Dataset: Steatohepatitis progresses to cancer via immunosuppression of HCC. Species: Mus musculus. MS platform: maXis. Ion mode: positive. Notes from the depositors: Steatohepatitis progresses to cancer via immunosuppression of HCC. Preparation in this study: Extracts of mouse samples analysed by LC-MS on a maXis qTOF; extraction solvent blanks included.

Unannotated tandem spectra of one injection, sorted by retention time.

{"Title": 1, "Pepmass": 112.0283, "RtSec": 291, "mzs": [82.9794,84.0129,88.0225,93.0189,99.0200,104.9860,106.0160,109.0195,112.0288], "intensities": [4,17,7,14,12,4,5,4,100]}

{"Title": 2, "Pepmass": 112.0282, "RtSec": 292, "mzs": [84.0133,88.0052,88.9514,89.0105,92.9701,93.0203,98.0024,99.0182,106.0329,107.8697,112.0298], "intensities": [8,7,6,6,7,33,6,29,11,6,100]}

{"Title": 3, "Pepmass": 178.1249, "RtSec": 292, "mzs": [113.0194,121.0098,131.0010,137.9675,149.0181,151.1034,155.0299,155.1071,167.0168,178.1223], "intensities": [11,8,6,7,7,7,9,6,8,100]}

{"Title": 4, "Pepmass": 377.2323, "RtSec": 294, "mzs": [76.0712,96.0896,115.0351,125.0362,129.0743,135.1141,137.0470,150.1028,168.0446,169.0201,178.0593,182.0907,188.1132,219.0122,233.1036,235.0077,236.1110,242.2051,257.1886,261.0970,262.0882,273.0524,275.1956,286.0998,293.2943,322.3918,329.1938,331.1841,331.2147,337.8992,340.2257,341.2402,345.1724,355.2024,375.2111,377.2310], "intensities": [5,4,5,4,5,4,4,5,4,4,6,4,6,5,6,5,7,4,4,5,4,5,5,4,4,8,4,4,5,5,4,3,4,3,18,100]}

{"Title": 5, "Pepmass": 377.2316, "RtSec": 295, "mzs": [81.0722,111.0785,149.0152,175.0323,224.1865,237.0560,245.0750,247.1011,265.0612,285.0756,301.8642,306.9950,313.2038,315.1937,331.2157,335.1688,337.2215,340.0278,374.4466,375.1628,375.2207,377.2311], "intensities": [11,9,8,10,7,6,7,5,4,9,9,4,7,7,5,14,6,5,6,12,17,100]}

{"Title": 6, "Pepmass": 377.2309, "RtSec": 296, "mzs": [90.0483,95.0072,175.0994,189.1239,193.1025,201.1479,202.1338,203.0617,211.9501,216.9875,221.0224,225.0608,229.0804,250.0611,254.9159,281.1921,286.0888,287.0096,301.0261,316.1396,316.2481,317.1836,327.1508,334.1515,335.1604,337.1908,339.1995,348.2274,351.1862,353.1971,357.1943,357.2281,375.2169,377.2325], "intensities": [6,7,8,7,5,8,7,5,4,5,5,7,6,8,8,4,10,6,11,10,8,6,8,5,10,5,6,7,3,5,4,5,17,100]}

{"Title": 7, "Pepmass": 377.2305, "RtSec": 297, "mzs": [97.0995,131.0016,161.1388,185.1372,203.0547,214.0856,266.2599,283.0956,289.0019,296.2355,313.2080,315.1507,327.0084,331.2508,336.1747,337.1761,354.9188,355.1812,359.2195,361.2409,363.0196,375.2130,377.2333], "intensities": [6,7,8,8,8,8,7,5,8,10,8,8,9,8,10,6,5,6,9,7,5,20,100]}

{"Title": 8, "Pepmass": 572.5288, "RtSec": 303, "mzs": [130.9998,149.0195,164.9824,176.9734,188.0057,193.1619,196.9320,235.1054,243.0965,245.9434,247.9367,255.0990,290.0127,320.9967,321.9225,333.2000,340.1003,343.0233,370.9916,371.1861,372.2123,386.9199,427.1303,460.0016,526.5073,527.0091,527.4991,533.5406,538.2689,543.5047,547.0312,549.7515,554.0912,554.2844,556.0974,565.9544], "intensities": [7,7,5,6,9,5,9,6,6,6,8,6,7,5,9,7,6,6,8,5,5,8,7,6,100,41,8,8,6,5,8,11,6,5,5,6]}

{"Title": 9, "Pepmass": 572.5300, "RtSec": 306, "mzs": [102.0540,131.0009,140.0691,149.0140,162.0689,223.0512,272.1697,275.9139,287.1833,304.9908,321.1722,339.9554,349.2372,353.8856,361.0954,371.2144,378.0679,395.4836,397.2231,428.6720,446.2077,449.3410,451.4960,479.1521,493.1935,500.0036,526.5076,526.7269,527.0057,531.5063,535.5153,536.0194,540.5212,547.0233,565.0765,569.3919], "intensities": [7,9,5,6,5,9,4,6,7,6,5,5,5,7,5,4,5,7,7,5,4,4,4,4,4,6,100,5,10,8,10,10,6,5,4,5]}

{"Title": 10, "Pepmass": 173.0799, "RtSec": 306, "mzs": [98.0197,131.9302,132.0072,139.0211,140.0249,149.0068,149.9345,149.9733,149.9944,150.0153,154.9708,173.0792], "intensities": [9,7,7,11,6,13,9,4,8,35,7,100]}

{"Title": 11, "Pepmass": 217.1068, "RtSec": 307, "mzs": [83.0807,97.0947,121.0356,123.0234,139.1294,149.0144,151.0183,161.0102,163.0761,170.0134,176.1064,177.0121,187.0886,193.0620,193.1176,193.1326,194.9826,195.0143,202.1362,203.1442,208.0893,212.9373,217.1056], "intensities": [10,13,11,13,17,9,12,9,7,13,12,29,12,10,15,12,9,15,13,14,12,8,100]}

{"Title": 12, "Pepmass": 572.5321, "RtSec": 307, "mzs": [83.0690,112.9867,123.1177,145.0498,149.0085,172.9533,202.1084,204.1133,215.9742,223.0503,224.0679,331.2200,343.0254,364.1261,371.2167,372.3066,378.2587,393.1449,406.1357,436.1939,467.1550,477.0823,478.1101,483.2248,505.2215,509.1429,525.9957,526.4470,526.5124,527.0098,527.5183,528.5040,544.9407,554.2281,570.2305,570.2909], "intensities": [6,7,12,7,13,5,18,6,6,6,7,6,6,5,12,6,5,7,7,7,8,7,7,7,6,6,6,10,100,31,10,18,6,6,7,7]}
